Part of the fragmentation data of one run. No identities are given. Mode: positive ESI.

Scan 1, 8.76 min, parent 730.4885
#mass,relative abundance (%)
303.342,4
292.229,4
185.159,17
183.162,83
147.186,15
74.097,100

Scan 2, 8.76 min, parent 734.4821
#mass,relative abundance (%)
303.348,5
303.314,6
185.159,44
183.163,45
151.094,4
147.186,12
74.097,100
66.037,5
57.954,5

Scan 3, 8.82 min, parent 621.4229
#mass,relative abundance (%)
185.159,12
183.162,47
147.185,10
74.097,100

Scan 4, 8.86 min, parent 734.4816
#mass,relative abundance (%)
535.164,3
360.347,3
303.336,8
294.222,5
185.159,33
183.163,38
147.185,8
74.097,100

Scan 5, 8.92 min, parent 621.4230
#mass,relative abundance (%)
219.151,5
185.159,11
183.162,45
147.186,9
74.097,100

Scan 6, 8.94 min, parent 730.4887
#mass,relative abundance (%)
292.228,4
218.130,9
185.159,17
183.162,84
147.185,15
74.097,100

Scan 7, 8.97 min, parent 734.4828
#mass,relative abundance (%)
441.963,4
189.937,4
185.159,36
183.162,37
159.132,4
147.186,8
74.097,100

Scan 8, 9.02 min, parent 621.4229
#mass,relative abundance (%)
185.159,11
183.162,47
147.186,9
117.055,3
74.097,100

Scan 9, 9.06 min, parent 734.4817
#mass,relative abundance (%)
294.226,5
185.159,46
183.162,43
147.185,13
78.951,4
74.097,100
65.977,4

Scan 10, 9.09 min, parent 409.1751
#mass,relative abundance (%)
409.174,100
230.279,6
195.200,6
163.088,6
93.057,6
75.100,5
74.097,20

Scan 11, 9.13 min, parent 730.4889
#mass,relative abundance (%)
292.228,5
218.014,10
185.159,16
183.162,87
147.185,12
74.097,100

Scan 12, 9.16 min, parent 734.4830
#mass,relative abundance (%)
622.122,4
322.024,4
294.227,4
217.783,21
185.159,39
183.162,43
147.186,8
130.145,3
74.097,100

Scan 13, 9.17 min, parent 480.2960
#mass,relative abundance (%)
449.891,5
219.886,14
74.097,100
57.071,11

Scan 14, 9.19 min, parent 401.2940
#mass,relative abundance (%)
183.162,12
147.185,4
95.086,3
74.097,100
57.071,3

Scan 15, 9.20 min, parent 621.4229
#mass,relative abundance (%)
221.780,4
185.160,11
183.162,50
147.186,9
74.097,100

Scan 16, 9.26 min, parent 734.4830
#mass,relative abundance (%)
670.422,3
220.993,8
220.971,4
185.159,34
183.162,42
156.959,3
147.185,12
74.097,100
63.031,3

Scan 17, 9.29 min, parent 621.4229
#mass,relative abundance (%)
221.776,4
185.159,13
183.162,47
147.186,10
74.097,100

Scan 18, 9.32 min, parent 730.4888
#mass,relative abundance (%)
292.227,5
185.160,16
183.162,75
147.186,12
74.097,100

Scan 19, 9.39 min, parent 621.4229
#mass,relative abundance (%)
185.159,10
183.162,48
147.186,8
74.097,100

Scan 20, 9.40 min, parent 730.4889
#mass,relative abundance (%)
403.290,3
292.227,5
219.839,6
185.159,16
183.162,90
147.186,15
74.097,100

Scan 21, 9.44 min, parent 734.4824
#mass,relative abundance (%)
522.535,4
337.755,4
240.779,4
222.277,9
212.196,4
185.159,43
183.162,45
147.186,16
126.996,4
74.097,100
57.071,5

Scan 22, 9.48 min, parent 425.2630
#mass,relative abundance (%)
303.341,7
261.767,3
165.128,4
108.033,3
75.100,19
74.097,100
57.071,13

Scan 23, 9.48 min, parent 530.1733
#mass,relative abundance (%)
530.173,87
415.036,13
367.993,4
344.976,74
326.966,4
291.719,4
260.106,3
95.050,3
91.058,43
74.097,100
73.047,35
57.071,8

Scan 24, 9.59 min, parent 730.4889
#mass,relative abundance (%)
303.323,4
292.228,3
217.048,4
217.022,10
185.159,13
183.162,77
147.185,12
74.097,100

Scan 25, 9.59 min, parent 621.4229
#mass,relative abundance (%)
185.160,13
183.162,54
147.185,9
74.097,100

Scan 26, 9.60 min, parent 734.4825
#mass,relative abundance (%)
720.979,4
589.931,4
378.242,4
275.204,3
203.919,4
185.160,41
183.162,45
147.186,7
110.907,4
74.097,100
57.071,4
57.038,4

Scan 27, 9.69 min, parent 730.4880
#mass,relative abundance (%)
294.225,3
292.228,3
217.031,15
185.159,16
183.162,81
147.186,15
74.097,100

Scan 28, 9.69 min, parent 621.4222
#mass,relative abundance (%)
218.265,5
185.159,11
183.162,50
147.186,10
74.097,100

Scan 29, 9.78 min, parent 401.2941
#mass,relative abundance (%)
183.162,11
74.097,100

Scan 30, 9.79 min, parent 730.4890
#mass,relative abundance (%)
292.227,4
217.030,14
185.159,15
183.162,77
147.186,12
74.097,100

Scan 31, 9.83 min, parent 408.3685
#mass,relative abundance (%)
74.097,100
57.071,12

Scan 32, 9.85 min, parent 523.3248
#mass,relative abundance (%)
523.326,100
508.011,4
303.348,4
303.314,6
74.097,23
68.080,3

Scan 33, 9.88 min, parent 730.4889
#mass,relative abundance (%)
292.228,4
217.051,4
217.024,11
185.159,15
183.162,85
147.186,14
74.097,100

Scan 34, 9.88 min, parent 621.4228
#mass,relative abundance (%)
621.415,6
218.852,11
185.160,13
183.163,55
147.186,8
74.097,100

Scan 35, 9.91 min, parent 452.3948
#mass,relative abundance (%)
219.761,14
75.015,3
74.097,100
58.066,3
57.071,11

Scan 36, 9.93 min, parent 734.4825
#mass,relative abundance (%)
294.224,5
222.975,4
221.240,10
185.159,43
183.162,50
162.810,4
147.186,14
84.995,4
76.995,4
75.101,3
74.097,100

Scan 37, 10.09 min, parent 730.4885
#mass,relative abundance (%)
401.292,4
303.342,3
292.226,5
217.042,17
185.160,17
183.162,87
147.186,12
74.097,100

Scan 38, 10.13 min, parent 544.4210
#mass,relative abundance (%)
74.097,100
57.071,10

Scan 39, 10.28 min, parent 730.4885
#mass,relative abundance (%)
292.227,6
218.032,8
185.159,20
183.162,98
147.185,14
74.097,100

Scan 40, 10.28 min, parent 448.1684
#mass,relative abundance (%)
320.256,100
303.347,4
194.890,4
89.002,3
75.971,3
74.097,32
57.071,5

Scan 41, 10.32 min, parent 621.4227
#mass,relative abundance (%)
185.159,9
183.162,45
147.186,10
74.097,100

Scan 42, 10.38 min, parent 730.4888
#mass,relative abundance (%)
403.291,3
303.332,3
294.225,3
292.229,4
217.840,12
185.159,16
183.162,92
147.186,17
74.097,100

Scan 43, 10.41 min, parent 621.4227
#mass,relative abundance (%)
621.415,9
185.159,12
183.162,56
147.186,9
74.097,100

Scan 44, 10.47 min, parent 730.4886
#mass,relative abundance (%)
292.228,3
218.092,8
185.159,16
183.162,90
147.186,14
74.097,100

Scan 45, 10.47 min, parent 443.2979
#mass,relative abundance (%)
443.295,100
385.292,12
269.079,9
142.938,3
80.948,9
75.100,4
74.097,16
57.071,3

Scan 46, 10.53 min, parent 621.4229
#mass,relative abundance (%)
185.159,11
183.162,48
147.186,8
74.097,100

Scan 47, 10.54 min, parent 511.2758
#mass,relative abundance (%)
303.345,8
257.791,5
218.858,13
218.833,16
80.948,12
75.100,6
74.097,100
57.071,8

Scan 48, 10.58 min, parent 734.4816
#mass,relative abundance (%)
303.339,5
185.159,42
183.162,46
147.186,14
74.097,100

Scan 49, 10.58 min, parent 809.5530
#mass,relative abundance (%)
371.294,22
303.328,3
217.057,16
74.097,100
57.070,4

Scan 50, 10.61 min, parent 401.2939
#mass,relative abundance (%)
345.048,7
183.162,12
147.185,4
74.097,100

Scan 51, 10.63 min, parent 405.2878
#mass,relative abundance (%)
303.321,6
266.031,3
185.159,8
147.185,3
80.948,6
74.097,100

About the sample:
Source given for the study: environmental samples
Acquired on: Q Exactive
This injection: setting: shipboard incubation experiment; method: LC-MS/MS positive mode, Q Exactive; material: seawater dissolved organic matter (PPL extract)
Dataset: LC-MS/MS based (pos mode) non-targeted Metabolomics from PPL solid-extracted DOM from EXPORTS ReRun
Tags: dom, EXPORTS, Marine Metabolomics
Accession: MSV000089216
